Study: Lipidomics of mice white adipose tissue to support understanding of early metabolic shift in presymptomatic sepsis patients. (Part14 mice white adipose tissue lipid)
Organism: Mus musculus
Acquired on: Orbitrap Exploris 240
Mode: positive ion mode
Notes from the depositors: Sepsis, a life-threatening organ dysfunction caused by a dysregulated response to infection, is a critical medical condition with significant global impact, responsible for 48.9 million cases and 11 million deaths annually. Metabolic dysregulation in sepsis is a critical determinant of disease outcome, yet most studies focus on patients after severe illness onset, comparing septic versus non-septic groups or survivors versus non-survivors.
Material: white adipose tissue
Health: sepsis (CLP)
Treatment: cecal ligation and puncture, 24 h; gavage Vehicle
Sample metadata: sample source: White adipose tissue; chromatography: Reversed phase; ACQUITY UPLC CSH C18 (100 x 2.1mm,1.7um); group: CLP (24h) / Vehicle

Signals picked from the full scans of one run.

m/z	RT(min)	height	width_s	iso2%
937.762	16.88	3.9e6	6	-
537.523	16.88	1.8e6	3	-
915.897	16.88	1.7e6	3	-
587.539	16.88	1.6e6	4	-
1006.879	16.89	5.3e6	10	-
1024.925	16.89	5.2e6	4	-
736.543	16.89	3.3e6	7	-
914.846	16.89	2.4e6	4	-
839.745	16.89	1.8e6	5	-
816.780	16.90	2.6e6	3	-
1207.058	16.90	2.0e6	7	-
992.902	16.92	4.8e6	3	-
962.850	16.92	2.6e6	9	-
842.795	16.92	2.1e6	3	-
951.777	16.93	3.8e6	3	-
631.566	16.95	8.5e6	4	-
232.709	16.95	2.2e6	7	-
577.520	16.96	5.7e6	5	-
227.451	16.96	2.7e6	5	-
603.535	16.97	6.4e6	7	-
226.212	16.97	3.8e6	6	-
226.456	16.97	1.9e6	5	-
883.773	16.98	4.5e6	8	-
604.539	16.98	4.2e6	6	-
925.762	16.98	3.5e6	8	-
579.534	16.98	3.0e6	3	-
226.205	16.98	2.7e6	7	-
226.462	16.98	2.5e6	7	-
905.928	16.99	5.0e6	6	-
964.911	16.99	3.1e6	7	-
232.716	16.99	2.5e6	7	-
227.448	17.00	2.6e6	3	-
232.966	17.00	2.0e6	7	-
910.791	17.02	5.5e6	7	-
952.781	17.03	3.0e6	3	-
1074.962	17.03	2.2e6	4	-
1025.931	17.03	1.9e6	5	-
778.764	17.03	1.4e6	4	-
1100.977	17.04	6.3e6	5	-
1138.996	17.04	1.9e6	6	-
